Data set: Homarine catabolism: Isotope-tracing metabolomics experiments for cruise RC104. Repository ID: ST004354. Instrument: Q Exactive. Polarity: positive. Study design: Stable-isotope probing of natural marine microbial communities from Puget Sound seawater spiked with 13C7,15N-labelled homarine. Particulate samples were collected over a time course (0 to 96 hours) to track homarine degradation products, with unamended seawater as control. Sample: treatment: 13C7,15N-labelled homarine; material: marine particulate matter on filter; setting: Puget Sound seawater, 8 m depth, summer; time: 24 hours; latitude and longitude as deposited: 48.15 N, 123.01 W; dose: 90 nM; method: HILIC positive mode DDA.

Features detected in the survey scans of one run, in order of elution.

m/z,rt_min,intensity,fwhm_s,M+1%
137.056,21.63,7.3e3,11,-
345.915,21.65,1.2e4,47,-
76.040,21.65,9.1e3,27,-
315.003,21.65,7.3e3,40,-
109.076,21.65,7.0e3,18,-
105.074,21.68,7.6e3,10,-
418.951,21.70,8.6e3,63,-
73.040,21.70,7.6e3,18,-
167.061,21.70,7.0e3,14,-
226.159,21.70,6.7e3,16,-
123.394,21.73,1.1e4,79,-
87.056,21.73,8.9e3,29,-
214.902,21.73,8.7e3,57,-
309.953,21.73,7.7e3,32,-
144.031,21.73,7.5e3,22,-
165.064,21.75,3.6e4,26,-
122.688,21.75,1.1e4,39,-
110.060,21.75,9.4e3,15,-
183.081,21.77,7.3e3,26,-
198.009,21.79,3.2e4,18,-
90.055,21.79,9.9e3,42,-
179.010,21.79,9.0e3,17,-
286.985,21.79,8.7e3,6,-
273.939,21.79,6.9e3,14,-
253.961,21.79,6.7e3,8,-
142.123,21.82,7.1e3,43,-
202.921,21.84,7.7e3,26,-
83.039,21.84,7.5e3,15,-
274.998,21.87,8.9e3,10,-
167.043,21.87,8.3e3,19,-
663.861,21.87,8.1e3,32,-
180.073,21.87,7.6e3,7,-
105.074,21.87,7.3e3,10,-
200.034,21.89,9.0e3,123,-
151.131,21.89,8.0e3,30,-
178.122,21.89,7.5e3,37,-
286.985,21.93,7.9e3,12,-
162.128,21.93,7.7e3,15,-
109.101,21.93,7.0e3,24,-
142.048,21.96,1.4e4,29,-
88.089,21.96,9.0e3,22,-
118.123,21.96,8.7e3,59,-
167.061,21.96,8.3e3,6,-
323.934,21.96,8.2e3,29,-
145.019,21.96,7.7e3,62,-
142.996,21.96,6.9e3,70,-
331.010,21.96,6.8e3,25,-
142.004,21.98,1.1e4,12,-
213.281,21.98,9.0e3,9,-
226.180,21.98,8.3e3,23,-
73.078,21.98,8.0e3,16,-
179.064,22.00,8.8e3,10,-
183.032,22.00,6.9e3,76,-
301.952,22.02,1.1e4,73,-
539.873,22.02,9.2e3,26,-
89.060,22.02,8.8e3,293,-
122.969,22.02,7.0e3,47,-
111.541,22.05,7.4e3,12,-
123.065,22.07,8.4e3,68,-
109.076,22.07,7.1e3,25,-
137.056,22.09,8.9e3,8,-
230.084,22.09,8.3e3,35,-
268.977,22.09,7.3e3,18,-
244.023,22.09,7.3e3,10,-
76.040,22.09,7.3e3,19,-
238.988,22.12,2.6e4,457,-
88.089,22.12,8.5e3,11,-
180.073,22.12,8.2e3,11,-
375.116,22.12,8.1e3,47,-
406.917,22.12,7.7e3,26,-
418.951,22.12,7.0e3,26,-
330.975,22.14,8.9e3,18,-
498.950,22.18,9.1e3,20,-
117.102,22.18,8.4e3,54,-
193.133,22.18,7.5e3,8,-
438.997,22.18,7.5e3,20,-
374.962,22.18,7.4e3,12,-
67.042,22.21,2.1e4,210,-
663.860,22.21,8.2e3,8,-
256.263,22.21,7.8e3,51,-
197.017,22.21,6.9e3,18,-
279.001,22.21,6.8e3,16,-
179.064,22.25,8.6e3,25,-
290.268,22.25,7.4e3,10,-
137.980,22.27,1.5e4,36,-
68.050,22.27,1.1e4,104,-
260.912,22.27,7.6e3,15,-
273.939,22.27,6.9e3,31,-
161.107,22.30,1.2e4,26,-
558.917,22.30,8.3e3,48,-
123.055,22.30,8.0e3,23,-
144.043,22.30,7.4e3,31,-
198.009,22.32,3.1e4,21,-
116.126,22.32,2.7e4,529,-
223.096,22.32,1.8e4,62,-
468.905,22.32,8.1e3,58,-
202.997,22.32,7.5e3,13,-
181.163,22.35,9.5e3,58,-
525.893,22.35,8.8e3,10,-
88.089,22.35,6.7e3,11,-
